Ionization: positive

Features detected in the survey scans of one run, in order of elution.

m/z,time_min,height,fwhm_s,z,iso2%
535.491,16.29,2.7e1,3,-,-
668.601,16.29,2.3e1,4,-,-
496.482,16.30,4.7e1,11,-,-
642.586,16.30,4.5e1,7,-,-
631.597,16.30,3.8e1,3,-,-
600.544,16.30,3.7e1,8,-,-
129.990,16.30,1.9e1,6,-,-
306.897,16.30,1.2e1,4,-,-
708.739,16.30,1.1e1,5,-,-
609.616,16.31,4.8e1,9,-,-
563.529,16.31,3.9e1,4,-,-
647.627,16.31,3.4e1,13,-,-
686.649,16.31,3.2e1,11,-,-
313.238,16.31,1.6e1,4,-,-
520.479,16.32,5.0e1,17,-,-
662.652,16.33,6.2e1,54,-,-
676.666,16.33,4.6e1,9,-,-
336.329,16.33,2.6e1,4,-,-
558.506,16.33,2.3e1,3,-,-
698.639,16.33,1.7e1,6,-,-
105.955,16.33,1.4e1,6,-,-
628.581,16.34,4.7e1,20,-,-
583.592,16.34,4.1e1,8,-,-
586.528,16.34,3.7e1,6,-,-
518.464,16.34,3.4e1,15,-,-
103.958,16.34,3.2e1,14,-,-
111.516,16.34,2.1e1,5,-,-
707.711,16.34,1.1e1,6,-,-
523.506,16.35,3.1e1,8,-,-
525.520,16.35,2.9e1,6,-,-
640.586,16.35,2.5e1,4,-,-
487.356,16.35,1.8e1,6,-,-
703.683,16.35,1.5e1,3,-,-
158.092,16.35,9.1e0,5,-,-
512.510,16.35,5.5e1,5,-,-
593.577,16.35,4.8e1,12,-,-
614.560,16.35,4.4e1,6,-,-
678.684,16.35,4.1e1,10,-,-
597.601,16.35,3.7e1,8,-,-
663.647,16.35,3.5e1,4,-,-
589.543,16.35,3.4e1,6,-,-
672.634,16.35,3.3e1,6,-,-
484.486,16.35,2.8e1,4,-,-
480.450,16.35,2.3e1,8,-,-
478.451,16.35,1.7e1,6,-,-
734.799,16.35,1.6e1,5,-,-
938.708,16.35,1.1e1,5,-,-
607.598,16.36,5.5e1,10,-,-
577.549,16.36,4.8e1,13,-,-
591.561,16.36,4.5e1,9,-,-
512.520,16.36,4.3e1,4,-,-
649.644,16.36,3.1e1,7,-,-
639.665,16.36,2.1e1,3,-,-
595.593,16.37,5.8e1,15,-,-
624.625,16.37,5.6e1,3,-,-
526.534,16.37,5.2e1,3,-,-
560.520,16.37,4.9e1,5,-,-
115.086,16.37,2.7e1,7,-,-
730.685,16.37,1.6e1,4,-,-
613.644,16.37,1.2e1,3,-,-
362.926,16.38,4.1e1,4,-,-
539.531,16.38,3.6e1,6,-,-
633.618,16.38,3.6e1,6,-,-
492.445,16.38,2.7e1,6,-,-
1079.238,16.38,1.6e1,5,-,-
327.244,16.38,1.3e1,5,-,-
430.912,16.39,5.2e1,11,-,-
581.575,16.39,4.8e1,25,-,-
441.339,16.39,4.5e1,6,-,-
690.679,16.39,3.3e1,4,-,-
615.564,16.39,2.6e1,6,-,-
1077.262,16.39,2.0e1,4,1,-
502.419,16.39,1.1e1,3,-,-
636.635,16.40,6.2e1,7,-,-
496.483,16.40,3.5e1,5,-,-
143.961,16.40,3.2e1,3,-,-
145.960,16.40,2.1e1,4,-,-
700.676,16.40,1.9e1,6,-,-
141.984,16.40,1.5e1,4,-,-
401.938,16.40,1.5e1,5,-,-
565.552,16.40,5.0e1,2,-,-
674.664,16.40,4.1e1,7,-,-
182.964,16.40,2.3e1,5,-,-
617.574,16.40,2.2e1,5,-,-
673.648,16.40,2.1e1,7,-,-
659.622,16.40,2.0e1,5,-,-
111.520,16.41,1.6e1,9,-,-
548.517,16.42,6.5e1,10,-,-
536.511,16.42,6.5e1,16,-,-
579.556,16.42,5.2e1,6,-,-
609.603,16.42,4.5e1,5,-,-
658.632,16.42,4.4e1,5,-,-
551.529,16.42,3.6e1,3,-,-
504.453,16.42,1.9e1,7,-,-
605.900,16.42,1.4e1,6,-,-
526.526,16.43,4.7e1,9,-,-
139.986,16.43,3.2e1,8,-,-
186.147,16.43,1.8e1,2,-,-
720.751,16.43,1.4e1,4,-,-
170.098,16.43,1.2e1,5,-,-
498.897,16.44,3.1e1,2,-,-
558.495,16.44,3.1e1,5,-,-
690.693,16.44,2.6e1,7,-,-
599.530,16.44,2.6e1,4,-,-
129.988,16.44,2.3e1,6,-,-
714.685,16.44,2.1e1,5,-,-
689.682,16.44,1.9e1,4,-,-
145.955,16.44,1.3e1,7,-,-
642.613,16.45,3.6e1,5,-,-
570.593,16.45,3.4e1,3,-,-
525.512,16.45,2.8e1,3,-,-
663.661,16.45,2.7e1,6,-,-
587.541,16.45,2.2e1,3,-,-
500.521,16.45,1.9e1,7,-,-
497.481,16.45,1.9e1,7,-,-
406.327,16.46,6.5e1,12,-,-
574.526,16.46,6.4e1,10,-,-
614.554,16.46,5.0e1,5,-,-
607.592,16.46,4.9e1,15,-,-
623.626,16.46,4.5e1,6,-,-
534.496,16.46,4.3e1,4,-,-
566.891,16.46,3.1e1,10,-,-
338.338,16.46,2.8e1,5,-,-
143.956,16.46,2.2e1,4,-,-
548.512,16.46,6.3e1,20,-,-
508.486,16.46,5.1e1,13,-,-
676.672,16.46,4.5e1,6,-,-
793.564,16.46,4.2e1,4,-,-
619.428,16.46,1.2e1,6,-,-
644.613,16.47,4.9e1,6,1,-
579.573,16.47,4.8e1,9,-,-
589.546,16.47,3.0e1,5,-,-
102.086,16.47,2.7e1,2,-,-
524.514,16.48,6.1e1,3,-,-
560.512,16.48,5.3e1,6,-,-
512.519,16.48,4.4e1,4,1,-
146.982,16.48,4.1e1,5,-,-
553.555,16.48,4.0e1,7,-,-
602.573,16.49,5.5e1,9,-,-
534.504,16.49,5.2e1,8,-,-
567.570,16.49,4.2e1,4,-,-
551.534,16.49,3.6e1,4,-,-
678.684,16.49,3.3e1,4,-,-
628.589,16.49,3.0e1,5,-,-
494.476,16.49,2.8e1,2,-,-
544.483,16.49,2.5e1,8,-,-
601.548,16.49,2.4e1,7,-,-
499.500,16.49,1.5e1,4,-,-
638.650,16.50,5.5e1,12,-,-
633.607,16.50,3.9e1,10,-,-
539.531,16.50,3.4e1,4,-,-
572.522,16.50,3.3e1,5,-,-
654.620,16.50,3.1e1,6,-,-
186.148,16.50,2.1e1,15,-,-
1077.267,16.50,1.8e1,3,-,-
813.509,16.51,5.1e1,3,1,-
664.668,16.51,4.2e1,8,-,-
603.562,16.51,3.3e1,3,-,-
469.930,16.51,2.6e1,5,-,-
495.469,16.51,1.5e1,6,-,-
646.621,16.51,6.2e1,12,-,-
588.543,16.51,5.4e1,23,-,-
630.584,16.51,5.1e1,4,-,-
705.512,16.51,4.5e1,5,-,-
565.548,16.51,4.1e1,5,-,-
611.618,16.51,3.0e1,7,-,-
558.487,16.51,2.6e1,5,-,-
143.067,16.51,2.3e1,14,-,-
770.857,16.51,2.1e1,4,-,-
434.354,16.51,2.0e1,4,-,-
399.296,16.51,2.0e1,5,-,-
468.457,16.51,1.7e1,4,-,-
596.605,16.52,6.0e1,5,-,-
636.647,16.52,5.7e1,2,-,-
512.512,16.52,4.8e1,9,-,-
624.640,16.52,4.4e1,5,-,-
600.542,16.52,4.4e1,6,-,-
569.565,16.52,3.5e1,5,-,-
702.686,16.52,2.7e1,6,-,-
528.544,16.52,2.3e1,4,-,-
393.293,16.52,1.4e1,5,-,-
614.548,16.53,4.3e1,3,-,-
666.674,16.53,3.1e1,3,-,-
464.420,16.53,1.4e1,5,-,-
524.522,16.54,6.0e1,5,-,-
522.496,16.54,4.4e1,4,-,-
413.272,16.54,3.6e1,12,1,-
555.555,16.54,2.7e1,4,-,-
484.483,16.54,2.6e1,4,-,-
542.554,16.54,2.5e1,6,-,-
870.796,16.54,1.6e1,4,-,-
136.020,16.54,1.6e1,11,-,-
685.640,16.54,1.2e1,5,-,-
406.336,16.55,6.5e1,3,-,-
586.536,16.55,3.2e1,3,-,-
702.875,16.55,2.8e1,4,-,-
685.447,16.55,2.3e1,4,-,-
105.958,16.55,1.3e1,8,-,-
597.614,16.56,3.8e1,9,-,-
496.488,16.56,3.8e1,8,-,-
672.629,16.56,3.7e1,12,1,-
662.470,16.56,2.3e1,4,-,-
313.232,16.56,1.9e1,13,-,-
636.634,16.57,6.4e1,5,-,-
644.608,16.57,5.6e1,11,-,-
553.541,16.57,3.1e1,3,-,-
587.521,16.57,2.4e1,6,-,-
640.568,16.57,2.3e1,8,-,-
143.960,16.57,2.3e1,4,-,-
326.876,16.57,2.0e1,4,-,-
596.598,16.57,6.7e1,5,-,-
524.511,16.57,6.5e1,17,-,-
609.613,16.57,4.7e1,9,-,-
508.491,16.57,3.8e1,3,-,-
566.884,16.57,3.5e1,3,-,-
569.591,16.57,3.2e1,4,-,-
535.492,16.57,2.5e1,4,-,-
139.990,16.57,1.9e1,6,-,-
703.688,16.57,1.5e1,4,-,-
688.664,16.58,3.8e1,8,-,-
623.622,16.58,3.7e1,4,-,-
589.544,16.58,3.2e1,6,-,-
647.624,16.58,3.1e1,6,-,-
676.687,16.58,3.1e1,5,-,-
616.570,16.59,6.0e1,9,-,-
595.599,16.59,4.7e1,4,-,-
520.484,16.59,3.7e1,5,-,-
184.987,16.59,1.7e1,8,-,-
217.109,16.59,1.2e1,4,-,-
362.925,16.60,5.6e1,10,-,-
619.594,16.60,5.0e1,11,-,-
614.563,16.60,3.9e1,8,-,-
642.593,16.60,3.5e1,7,-,-
716.703,16.60,2.0e1,9,-,-
694.714,16.60,1.6e1,4,-,-
102.129,16.60,1.1e1,11,-,-
648.631,16.61,6.0e1,5,1,-
508.480,16.61,3.7e1,3,-,-
413.262,16.61,3.6e1,6,-,-
494.468,16.61,3.1e1,6,1,-
713.684,16.61,1.2e1,4,-,-
157.082,16.62,5.9e1,6,-,-
146.984,16.62,4.0e1,6,-,-
523.495,16.62,2.5e1,5,-,-
492.448,16.62,2.5e1,6,-,-
693.681,16.62,1.1e1,5,-,-
529.409,16.62,4.0e1,4,-,-
566.892,16.62,3.9e1,5,-,-
498.897,16.62,3.5e1,11,-,-
482.468,16.62,2.6e1,8,-,-
523.507,16.62,2.6e1,6,-,-
659.639,16.62,1.9e1,5,-,-
507.462,16.62,1.8e1,13,-,-
540.544,16.63,5.3e1,7,-,-
635.605,16.63,4.2e1,4,-,-
567.563,16.63,4.2e1,8,-,-
702.854,16.63,3.0e1,7,-,-
645.600,16.63,2.7e1,4,-,-
572.529,16.63,2.4e1,6,-,-
497.485,16.63,1.9e1,5,-,-
520.476,16.64,4.3e1,6,-,-
510.493,16.64,4.3e1,4,-,-
558.502,16.64,2.9e1,6,-,-
457.329,16.64,1.8e1,6,-,-
139.985,16.64,1.7e1,5,-,-
557.574,16.64,1.2e1,3,-,-
610.611,16.65,5.3e1,6,-,-
369.279,16.65,1.2e1,4,-,-
574.533,16.66,4.4e1,9,-,-
512.515,16.66,4.2e1,10,-,-
441.342,16.66,3.9e1,5,-,-
570.584,16.66,3.0e1,8,-,-
686.656,16.66,2.8e1,6,-,-
625.208,16.66,1.7e1,4,-,-
720.704,16.66,1.3e1,7,-,-
562.522,16.67,6.6e1,7,-,-
644.601,16.67,4.3e1,9,-,-
571.608,16.67,1.2e1,4,-,-
429.249,16.68,5.3e1,4,-,-
624.195,16.68,3.2e1,4,-,-
675.653,16.68,2.3e1,3,-,-
430.909,16.68,6.7e1,5,-,-
522.497,16.68,5.0e1,8,-,-
534.492,16.68,4.5e1,4,1,-
676.664,16.68,4.0e1,6,-,-
628.579,16.68,3.7e1,9,-,-
678.691,16.68,3.6e1,6,-,-
603.563,16.68,3.5e1,10,-,-
167.032,16.68,2.9e1,3,-,-
584.584,16.68,2.6e1,2,-,-
338.337,16.68,2.5e1,10,-,-
102.087,16.68,1.6e1,6,-,-
536.513,16.69,6.4e1,5,-,-
610.183,16.69,6.1e1,6,-,-
577.543,16.69,3.1e1,6,-,-
734.785,16.69,2.7e1,6,-,-
673.642,16.69,2.1e1,9,-,-
605.888,16.69,1.8e1,4,-,-
710.670,16.69,1.3e1,3,-,-
600.550,16.70,3.5e1,4,-,-
702.867,16.70,2.5e1,4,-,-
537.910,16.70,2.2e1,5,-,-
732.727,16.70,1.9e1,5,-,-
493.435,16.70,1.1e1,4,-,-
783.571,16.71,4.7e1,3,-,-
508.481,16.71,4.1e1,10,-,-
566.883,16.71,3.5e1,7,-,-
624.206,16.71,3.0e1,11,-,-
541.540,16.71,2.0e1,5,-,-
546.496,16.72,3.5e1,10,-,-
688.672,16.72,3.4e1,4,-,-
326.871,16.72,2.2e1,4,-,-
706.721,16.72,2.2e1,10,-,-
661.458,16.72,1.0e1,7,-,-
652.664,16.73,3.6e1,9,-,-
702.686,16.73,2.6e1,8,-,-
103.953,16.73,1.6e1,4,-,-
588.552,16.73,4.3e1,5,-,-
498.902,16.73,4.2e1,4,-,-
443.337,16.73,3.1e1,3,-,-
518.458,16.73,2.4e1,4,-,-
615.573,16.73,2.3e1,3,-,-
625.639,16.73,2.2e1,4,-,-
732.757,16.73,1.8e1,5,1,-
537.898,16.73,1.7e1,6,-,-
724.634,16.73,1.0e1,5,-,-
568.579,16.74,6.7e1,4,-,-
494.464,16.74,3.6e1,14,-,-
661.646,16.74,3.1e1,9,-,-
487.364,16.74,2.8e1,10,-,-
684.617,16.74,2.3e1,5,-,-
802.782,16.74,2.0e1,6,-,-
570.473,16.74,1.5e1,4,-,-
653.617,16.74,1.5e1,5,-,-
115.087,16.75,5.2e1,12,-,-
607.595,16.75,4.8e1,6,-,-
522.492,16.75,4.3e1,5,-,-
621.606,16.75,3.8e1,7,-,-
702.850,16.75,3.4e1,4,-,-
563.523,16.75,3.3e1,4,-,-
633.597,16.75,3.2e1,6,-,-
573.404,16.75,1.4e1,4,-,-
595.587,16.76,5.6e1,12,-,-
635.619,16.76,5.4e1,10,-,-
664.677,16.76,4.8e1,17,-,-
129.988,16.76,2.9e1,19,-,-
535.498,16.76,2.4e1,4,-,-
561.520,16.76,1.9e1,5,-,-
385.273,16.76,1.7e1,7,-,-
243.940,16.76,1.5e1,6,-,-
107.968,16.76,1.2e1,4,-,-
102.126,16.76,1.1e1,3,-,-
646.618,16.77,5.8e1,14,-,-
496.479,16.77,4.7e1,3,-,-
362.918,16.77,4.5e1,5,-,-
579.568,16.77,4.2e1,14,-,-
741.859,16.77,1.5e1,7,-,-
660.635,16.78,5.7e1,9,-,-
676.668,16.78,4.3e1,6,-,-
672.640,16.78,4.1e1,5,-,-
553.548,16.78,3.7e1,8,-,-
637.641,16.78,3.1e1,4,-,-
611.619,16.78,3.0e1,4,-,-
663.460,16.78,2.3e1,5,-,-
601.554,16.78,2.2e1,9,-,-
115.084,16.79,6.4e1,7,-,-
526.524,16.79,5.2e1,9,-,-
674.647,16.79,4.8e1,18,-,-
656.606,16.79,4.1e1,13,-,-
586.529,16.79,3.6e1,9,-,-
551.523,16.79,3.5e1,11,-,-
634.889,16.79,3.2e1,4,-,-
663.651,16.79,2.9e1,4,-,-
540.540,16.79,4.9e1,5,-,-
623.630,16.79,3.7e1,9,-,-
506.471,16.79,2.5e1,7,-,-
514.531,16.79,2.1e1,5,-,-
609.605,16.80,4.6e1,10,-,-
686.643,16.80,3.8e1,5,-,-
482.480,16.80,2.0e1,5,-,-
471.316,16.80,1.5e1,3,-,-
105.956,16.80,1.3e1,7,-,-
554.560,16.81,6.0e1,5,-,-
406.325,16.81,4.9e1,4,-,-
658.633,16.81,4.7e1,5,-,-
506.457,16.81,2.8e1,15,-,-
575.528,16.81,2.6e1,5,-,-
509.486,16.81,2.5e1,11,-,-
719.728,16.81,1.5e1,5,-,-
341.264,16.82,2.2e1,7,-,-
385.288,16.82,1.9e1,4,-,-
619.600,16.83,4.0e1,4,-,-
498.505,16.83,3.4e1,10,-,-
478.433,16.83,2.0e1,6,-,-
338.343,16.83,1.8e1,4,-,-
724.661,16.83,1.3e1,3,-,-
520.489,16.84,3.6e1,3,-,-
698.654,16.84,2.3e1,5,-,-
401.934,16.84,2.1e1,4,-,-
639.665,16.84,2.0e1,6,-,-
